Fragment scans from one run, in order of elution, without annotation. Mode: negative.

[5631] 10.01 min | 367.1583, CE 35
vs >50%: 96.9596
m 4-15%: 367.1576

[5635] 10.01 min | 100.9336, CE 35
vs >50%: 100.9330	83.9303
m 4-15%: 57.0341
w <4%: 41.0029

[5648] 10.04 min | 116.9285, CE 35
vs >50%: 99.9252	116.9279
w <4%: 73.0291

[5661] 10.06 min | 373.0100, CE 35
vs >50%: 228.9890	248.9953
s 15-50%: 269.0015	83.9305
m 4-15%: 178.9920	264.9890	216.9890	266.9860	84.9306	198.9986	154.9922	312.9910	246.9995	92.9954	206.9873	87.0083	289.0096	108.9904	268.9855	204.9892	68.9955	332.9974	224.9973	242.9858	97.0656
w <4%: 146.9875	116.9953	59.0135

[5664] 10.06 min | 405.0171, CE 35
vs >50%: 240.9885	260.9946	281.0007
m 4-15%: 301.0069	92.9952	112.9849	228.9886	108.9901	276.9892	170.9869	324.9904	185.0016	278.9846	216.9887	296.9955	68.9954	231.0050	256.9836	254.9846	258.9986	236.9962	252.9884	238.9925	268.9828	190.9918	186.9989	128.9962	229.8670

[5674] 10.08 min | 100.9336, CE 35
vs >50%: 100.9331	83.9304
m 4-15%: 57.0342
w <4%: 41.0029	95.0370

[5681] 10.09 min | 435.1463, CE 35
vs >50%: 96.9596
s 15-50%: 367.1576
m 4-15%: 290.9858
w <4%: 152.9958	250.9933	270.9989	368.1612	310.9914	240.9890	92.9952	112.9850	435.1458	170.9868

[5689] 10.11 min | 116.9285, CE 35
vs >50%: 99.9252	116.9279
w <4%: 73.0291

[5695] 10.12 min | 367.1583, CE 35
vs >50%: 96.9596
s 15-50%: 367.1575

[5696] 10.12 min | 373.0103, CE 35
vs >50%: 228.9884	248.9945
s 15-50%: 269.0006
m 4-15%: 178.9920	83.9304	87.0083	198.9981	266.9856	68.9954	264.9890	226.9927	128.9962	92.9953	116.9952	242.9865	112.9852	289.0074	216.9883	244.9835	197.0021	292.9836	332.9961
w <4%: 204.9885	206.9865	245.0027	108.9904	59.0135	84.9307

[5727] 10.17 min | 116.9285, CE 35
vs >50%: 99.9252	116.9279
w <4%: 73.0291

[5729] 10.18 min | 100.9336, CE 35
vs >50%: 100.9331	83.9304
m 4-15%: 57.0342
w <4%: 41.0029	74.9873	63.0200

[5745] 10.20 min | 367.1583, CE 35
vs >50%: 96.9596
m 4-15%: 367.1576

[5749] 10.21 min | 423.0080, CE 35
vs >50%: 278.9850	298.9914
s 15-50%: 248.9945
m 4-15%: 228.9882	116.9953	318.9984	314.9861	250.9926	256.9842	112.9851	92.9953	202.9926	68.9954	342.9803	204.9880	362.9869	276.9890	238.9934	334.9913	294.9805	211.0169	192.9893	170.9868	94.9946	108.9903	206.9866	222.9984	322.9933

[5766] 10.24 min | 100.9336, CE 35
vs >50%: 100.9331	83.9304
m 4-15%: 57.0341
w <4%: 41.0029	87.9586	58.9699	42.0494	44.0635

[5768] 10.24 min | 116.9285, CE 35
vs >50%: 99.9252	116.9279
w <4%: 73.0290

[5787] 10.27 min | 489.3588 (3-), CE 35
vs >50%: 489.3571
m 4-15%: 471.3467
w <4%: 427.3571	445.3678	453.3364	472.3504	178.2920

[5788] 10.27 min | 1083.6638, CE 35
vs >50%: 279.2314	504.3076
s 15-50%: 564.3284
m 4-15%: 224.0682
w <4%: 242.0787	168.0422

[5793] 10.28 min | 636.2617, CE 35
vs >50%: 116.9279
w <4%: 99.9252

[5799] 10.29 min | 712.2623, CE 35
vs >50%: 102.9330	146.9227
s 15-50%: 192.9280
m 4-15%: 130.9390	148.9383	78.9586	86.9493	224.0683
w <4%: 242.0789	168.0423

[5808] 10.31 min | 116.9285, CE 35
vs >50%: 99.9252	116.9279
w <4%: 73.0290

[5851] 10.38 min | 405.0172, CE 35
vs >50%: 240.9889	260.9952	281.0014
m 4-15%: 301.0080	254.9861	92.9953	231.0054	112.9853	204.9894	108.9901	68.9954	238.9937	116.9954	228.9888	324.9901	278.9856	212.9966	146.9871	256.9845	190.9929	128.9964	266.9857	344.9970	252.9888	170.9868	218.9875	185.1177	154.9924

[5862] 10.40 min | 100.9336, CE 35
vs >50%: 100.9330	83.9303
m 4-15%: 57.0341
w <4%: 41.0029	72.0022	52.9310

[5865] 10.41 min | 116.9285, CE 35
vs >50%: 99.9252	116.9279
w <4%: 73.0291

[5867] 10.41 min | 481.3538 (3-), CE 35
vs >50%: 481.3518
s 15-50%: 259.1906
m 4-15%: 437.3626	463.3419
w <4%: 213.1854	317.0015	141.1281	337.0079	256.2357	260.1939	296.9953	419.3514	241.1804	357.0138	257.1750	400.9826	336.9896	295.2271	420.9894	440.9964	360.9897	356.9759	255.2323	316.9842	313.2380	272.9949	178.3007	290.9858

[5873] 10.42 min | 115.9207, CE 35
vs >50%: 99.9252
s 15-50%: 115.9201
w <4%: 83.9303	41.9981

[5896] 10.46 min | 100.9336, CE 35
vs >50%: 100.9331	83.9304
m 4-15%: 57.0341
w <4%: 41.0029

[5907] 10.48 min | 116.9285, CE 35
vs >50%: 99.9252	116.9279
w <4%: 73.0291	100.9253

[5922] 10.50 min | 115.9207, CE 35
vs >50%: 99.9253	115.9201
m 4-15%: 83.9304
w <4%: 41.9981

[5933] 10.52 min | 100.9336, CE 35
vs >50%: 100.9331	83.9304
w <4%: 57.0342	41.0030	76.8891	84.0563

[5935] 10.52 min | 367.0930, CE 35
vs >50%: 340.0993
s 15-50%: 202.0582	201.0539	228.0737	96.9595	174.0633	173.0600	200.0790	227.0701	200.0468	186.0314
m 4-15%: 213.0507	187.0353	210.0631	184.0524	212.0468	199.0753	172.0477	171.0444	185.0555	158.0367	214.0600	339.0965	178.9917	188.0430	186.0633	199.0393	216.9883

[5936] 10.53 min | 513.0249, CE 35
vs >50%: 365.0941
s 15-50%: 424.0297	426.0437	366.0975
m 4-15%: 337.0992	425.0276
w <4%: 201.0549	109.8970	470.0331	367.0913	232.9646	221.9745	266.9285	453.0323	452.0387

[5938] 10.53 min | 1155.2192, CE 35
vs >50%: 365.0946
s 15-50%: 367.0916	366.0975
m 4-15%: 337.0996	368.0945	339.0968
w <4%: 338.1031	201.0553

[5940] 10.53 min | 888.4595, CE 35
vs >50%: 365.0940
m 4-15%: 337.0993

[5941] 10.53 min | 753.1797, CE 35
vs >50%: 365.0942
m 4-15%: 337.0995
w <4%: 753.1783

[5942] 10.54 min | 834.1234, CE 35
vs >50%: 365.0941
s 15-50%: 366.0976	367.0914	311.1682
m 4-15%: 791.1303	337.0993	598.0522	338.1028	339.0967
w <4%: 312.1713	173.0239	145.0291	596.0519	201.0553	425.0262

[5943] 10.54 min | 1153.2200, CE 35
vs >50%: 365.0945
m 4-15%: 337.0995	1153.2161	367.0916

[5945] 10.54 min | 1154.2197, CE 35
vs >50%: 365.0944
s 15-50%: 366.0974	337.0995
m 4-15%: 1154.2157
w <4%: 338.1031

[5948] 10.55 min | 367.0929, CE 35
vs >50%: 96.9595
s 15-50%: 341.1022	244.9826
m 4-15%: 216.9887	229.0759	202.0589	228.0732	203.0614	178.9917	225.0134	200.0783	205.0072	98.9554	194.9867	197.1662	200.9137	79.0960	99.0829

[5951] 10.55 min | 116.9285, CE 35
vs >50%: 99.9252	116.9279
w <4%: 73.0291	100.9253

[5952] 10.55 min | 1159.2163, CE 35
vs >50%: 367.0905	365.0933
s 15-50%: 366.0964	368.0934	1159.2118
m 4-15%: 339.0958	337.0986	369.0963	340.0990	338.1021
w <4%: 201.0544	227.0701	200.0467

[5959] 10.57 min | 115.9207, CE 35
vs >50%: 99.9252	115.9200
w <4%: 83.9303

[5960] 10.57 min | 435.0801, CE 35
vs >50%: 367.0909
m 4-15%: 339.0963	290.9851	368.0941	201.0548	200.0469	250.9927	240.9882	170.9867	227.0703	112.9849	146.9869	310.9914	213.1485	291.0051
w <4%: 167.0869	216.9886	266.9864	116.9954	270.9989	202.9920	92.9952	152.9960	222.9983	108.9903	142.9920	154.9919	197.0026

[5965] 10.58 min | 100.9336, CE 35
vs >50%: 100.9330	83.9303
w <4%: 57.0343	41.0029

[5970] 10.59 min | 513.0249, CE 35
vs >50%: 365.0941
s 15-50%: 426.0439	424.0295	366.0974
m 4-15%: 337.0991	425.0271	330.9801	367.0908	470.0341
w <4%: 109.8971	365.1206	120.8990	302.9871	350.9874	201.0553	248.9935	267.9243	264.9892	293.9492	94.9100	246.9987	265.9279	221.9744	266.9840	232.9657	112.9852	93.9121	427.0474

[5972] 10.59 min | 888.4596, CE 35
vs >50%: 365.0940
m 4-15%: 337.0992

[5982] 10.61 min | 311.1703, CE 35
vs >50%: 311.1677	183.0113	184.0191
s 15-50%: 82.9605
m 4-15%: 80.9647	79.9569	82.9690
w <4%: 112.9850	92.9954	68.9954	197.0270	130.9925	250.9932	178.9919	108.9900	71.0136	222.9980	94.9945

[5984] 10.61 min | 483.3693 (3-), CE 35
vs >50%: 483.3676
s 15-50%: 465.3574	439.3784
m 4-15%: 315.2533
w <4%: 338.9865	318.9803	299.0109	358.9926	319.0169	279.0041	421.3678	290.9857	466.3610	447.3467	339.0233	313.2379	378.9989	422.9879	440.3820	402.9804	149.6234	399.0047	359.0293	149.6131	462.9994	403.3570	272.9951	382.9924

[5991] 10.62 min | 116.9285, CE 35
vs >50%: 99.9252	116.9279
w <4%: 73.0290	100.9254

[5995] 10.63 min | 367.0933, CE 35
vs >50%: 96.9596	340.0996
s 15-50%: 216.9883	202.0581	244.9832	178.9919	200.0788	264.9895	228.0748
m 4-15%: 205.0075	201.0556	174.0638	200.0471	154.9923	245.0197	240.9894	227.0700	268.9827	199.0770	104.8772	184.0524	288.9900	210.0629	174.8628	116.9952	207.9221	90.1224

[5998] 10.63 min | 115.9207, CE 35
vs >50%: 99.9252	115.9201
w <4%: 83.9303

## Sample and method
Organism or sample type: Homo sapiens
Instrument: Thermo Orbitrap Fusion Lumos Tribrid
Study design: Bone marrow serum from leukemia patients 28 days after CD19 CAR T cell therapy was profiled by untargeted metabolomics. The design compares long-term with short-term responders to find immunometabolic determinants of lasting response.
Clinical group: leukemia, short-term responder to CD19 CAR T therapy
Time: day 28 after CAR T infusion
Method: reversed-phase negative
Treatment: CD19 CAR T cell therapy
Material: bone marrow serum
Title: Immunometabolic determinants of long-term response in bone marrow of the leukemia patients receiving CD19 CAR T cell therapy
